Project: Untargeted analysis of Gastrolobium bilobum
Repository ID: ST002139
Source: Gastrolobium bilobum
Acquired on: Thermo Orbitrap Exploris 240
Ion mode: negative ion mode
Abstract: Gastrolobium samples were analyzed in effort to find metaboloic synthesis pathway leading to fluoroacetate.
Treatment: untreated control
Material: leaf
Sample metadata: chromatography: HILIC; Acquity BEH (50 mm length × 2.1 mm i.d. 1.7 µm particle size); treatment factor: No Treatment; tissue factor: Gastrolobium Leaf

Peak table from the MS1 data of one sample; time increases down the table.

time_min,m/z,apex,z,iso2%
0.96,226.0124,6.5e4,-,-
0.96,68.0016,1.2e5,-,-
0.97,57.0346,1.4e5,-,-
0.97,281.0991,9.4e4,-,-
0.97,449.2027,5.8e4,-,-
0.97,173.0819,4.4e4,-,-
0.97,273.9421,8.1e4,-,-
0.97,288.0053,6.9e4,-,-
0.98,286.0910,4.4e4,-,-
0.98,236.8304,6.2e4,-,-
0.98,292.0310,2.6e5,-,-
0.99,183.9864,6.2e4,-,-
0.99,315.8845,5.2e4,-,-
0.99,340.9216,9.9e4,-,-
0.99,113.9889,6.7e4,-,-
0.99,288.9495,6.1e4,-,-
0.99,199.9603,6.0e4,-,-
0.99,345.9634,5.0e4,-,-
0.99,132.9918,9.5e4,-,-
0.99,230.9677,9.1e4,-,-
0.99,357.9115,4.5e4,-,-
1.00,126.9051,9.5e4,-,-
1.00,190.8425,7.7e4,-,-
1.00,219.1067,7.4e4,-,-
1.00,129.9363,1.7e5,-,-
1.00,56.7494,7.1e4,-,-
1.00,366.0757,7.5e4,-,-
1.01,392.1198,2.8e5,-,-
1.01,63.5042,9.5e4,-,-
1.01,161.0455,8.4e4,-,-
1.01,227.0581,1.8e5,-,-
1.01,447.0937,1.0e5,-,-
1.01,56.7494,7.4e4,-,-
1.01,411.1338,1.3e5,-,-
1.01,235.9968,1.0e5,-,-
1.02,257.0232,9.5e4,-,-
1.02,384.9816,8.6e4,-,-
1.02,57.0346,5.5e5,-,-
1.02,242.0000,6.7e4,-,-
1.02,63.5042,8.7e4,-,-
1.02,309.0464,3.2e5,-,-
1.02,178.8442,8.1e4,-,-
1.03,257.9868,1.5e5,-,-
1.03,313.9373,9.5e4,-,-
1.03,56.7494,9.1e4,-,-
1.03,212.9791,8.1e4,-,-
1.03,183.9864,6.8e4,-,-
1.03,238.0092,1.6e5,-,-
1.03,332.9497,1.3e5,-,-
1.03,405.0063,1.8e5,-,-
1.03,189.0041,1.6e5,-,-
1.03,221.0188,1.4e5,-,-
1.03,280.9158,1.1e5,-,-
1.03,325.1850,7.9e4,-,-
1.03,415.0130,2.9e5,-,-
1.03,101.9337,1.8e5,-,-
1.03,295.0309,8.6e4,-,-
1.04,308.9842,2.4e5,-,-
1.04,68.2363,6.7e4,-,-
1.04,331.9478,4.7e5,-,-
1.04,182.9702,2.7e5,-,-
1.04,554.9963,2.1e5,-,-
1.04,308.9556,2.1e5,-,-
1.04,56.7494,1.0e5,-,-
1.04,353.1089,9.4e4,-,-
1.04,365.0724,3.5e5,-,-
1.04,112.0121,2.3e5,-,-
1.04,288.9569,1.3e5,-,-
1.04,101.0244,2.9e5,-,-
1.04,435.9583,2.5e5,-,-
1.04,78.9178,1.9e5,-,-
1.04,117.0193,1.5e5,-,-
1.04,426.9519,1.2e5,-,-
1.05,78.9190,4.4e5,-,-
1.05,256.9706,3.8e5,-,-
1.05,236.0412,1.7e5,-,-
1.05,324.9581,1.5e5,-,-
1.05,503.1956,1.5e5,-,-
1.05,517.2105,1.3e5,-,-
1.05,349.0303,5.6e5,-,-
1.05,83.0138,4.2e5,-,-
1.05,259.0070,3.9e5,-,-
1.05,418.9556,2.0e5,-,-
1.05,369.0075,1.8e5,-,-
1.05,337.0778,1.8e5,-,-
1.05,290.9544,1.6e5,-,-
1.05,430.9868,1.8e5,-,-
1.05,115.0037,1.6e5,-,-
1.05,156.9754,1.2e5,-,-
1.05,371.0651,1.1e5,-,-
1.05,166.9962,5.1e5,-,-
1.05,224.7628,4.9e5,-,-
1.05,220.7668,2.9e5,-,-
1.05,227.9925,1.3e5,-,-
1.06,190.0357,3.2e5,-,-
1.06,250.0027,2.9e5,-,-
1.06,357.0049,2.2e5,-,-
1.06,448.9606,1.7e5,-,-
1.06,311.1691,1.3e5,-,-
1.06,147.0299,3.1e5,-,-
1.06,73.0295,2.8e5,-,-
1.06,230.9978,2.8e5,-,-
1.06,425.0030,1.9e5,-,-
1.06,80.9156,1.7e5,-,-
1.06,226.7609,1.3e5,-,-
1.06,452.9684,7.4e4,-,-
1.06,669.1308,3.4e5,-,-
1.06,239.0296,3.2e5,-,-
1.06,197.0067,1.8e5,-,-
1.06,245.0070,1.2e5,-,-
1.06,242.0003,1.1e5,-,-
1.06,63.5043,1.0e5,-,-
1.06,202.0850,1.6e5,-,-
1.06,381.0309,1.3e5,-,-
1.06,56.7495,9.8e4,-,-
1.07,405.0061,1.8e5,-,-
1.07,318.9322,1.3e5,-,-
1.07,387.0759,9.7e4,-,-
1.07,176.8173,4.5e5,-,-
1.07,180.8129,3.6e5,-,-
1.07,93.0206,2.4e5,-,-
1.07,410.0212,2.4e5,-,-
1.07,401.9478,1.7e5,-,-
1.07,145.0142,4.6e5,-,-
1.07,192.0231,3.1e5,-,-
1.07,367.0882,1.2e5,-,-
1.07,113.9900,1.1e5,-,-
1.07,386.0568,1.0e5,-,-
1.07,337.0189,1.4e5,-,-
1.07,101.0129,9.0e4,-,-
1.08,307.0172,2.5e5,-,-
1.08,272.0260,2.6e5,-,-
1.08,100.9336,4.1e5,-,-
1.08,174.0169,2.5e5,-,-
1.08,93.0079,5.5e5,-,-
1.08,386.0729,4.5e5,-,-
1.08,150.0561,2.0e5,-,-
1.08,68.0016,1.4e5,-,-
1.08,159.0299,1.0e5,-,-
1.09,356.0129,2.6e5,-,-
1.09,102.0197,1.0e5,-,-
1.09,144.0020,2.1e5,-,-
1.09,176.0281,1.2e5,-,-
1.09,224.0493,6.2e4,-,-
1.10,339.1047,1.4e5,-,-
1.10,275.0409,8.0e4,-,-
1.10,177.0404,2.5e5,-,-
1.10,223.0459,4.8e5,-,-
1.10,336.9991,2.7e5,-,-
1.10,382.0628,2.0e5,-,-
1.10,351.0568,1.2e5,-,-
1.10,311.1686,1.0e5,-,-
1.10,295.0308,5.6e4,-,-
1.10,281.0513,3.2e5,-,-
1.10,364.0523,3.1e5,-,-
1.10,321.0464,5.3e4,-,-
1.11,355.0237,6.4e4,-,-
1.11,163.0248,1.3e5,-,-
1.11,128.9596,1.3e5,-,-
1.11,257.9866,9.9e4,-,-
1.11,195.1067,2.1e5,-,-
1.11,263.0406,1.1e5,-,-
1.11,280.0310,2.0e5,-,-
1.11,132.9918,2.0e5,-,-
1.11,173.0455,9.0e4,-,-
1.11,117.0193,8.7e4,-,-
1.11,371.0042,8.4e4,-,-
1.11,146.9233,8.2e4,-,-
1.12,242.0670,1.5e5,-,-
1.12,88.0040,8.6e4,-,-
1.12,291.0346,8.3e4,-,-
1.12,145.9236,6.6e4,-,-
1.12,289.9241,9.6e4,-,-
1.12,240.0361,1.3e5,-,-
1.12,304.0286,9.9e4,-,-
1.12,63.5042,5.5e4,-,-
1.12,231.9391,4.8e4,-,-
1.12,434.0939,1.9e5,-,-
1.12,226.0124,9.6e4,-,-
1.12,291.9473,7.0e4,-,-
1.12,161.0455,5.2e4,-,-
1.12,276.0360,5.1e4,-,-
1.12,390.8704,4.6e4,-,-
1.13,228.0837,1.3e5,-,-
1.13,226.9817,8.8e4,-,-
1.13,253.9930,7.1e4,-,-
1.13,191.9320,5.1e4,-,-
1.13,433.2080,2.3e5,1,-
1.13,369.0866,8.9e4,-,-
1.13,68.9959,8.2e4,-,-
1.13,213.0164,7.8e4,-,-
1.13,435.9581,6.0e4,-,-
1.13,551.2707,2.1e5,-,-
1.13,280.9157,9.2e4,-,-
1.14,450.1982,2.3e5,-,-
1.14,120.0316,1.8e5,-,-
1.14,254.0378,9.2e4,-,-
1.14,362.8754,4.8e4,-,-
1.14,568.2611,1.0e5,-,-
1.14,245.0069,9.8e4,-,-
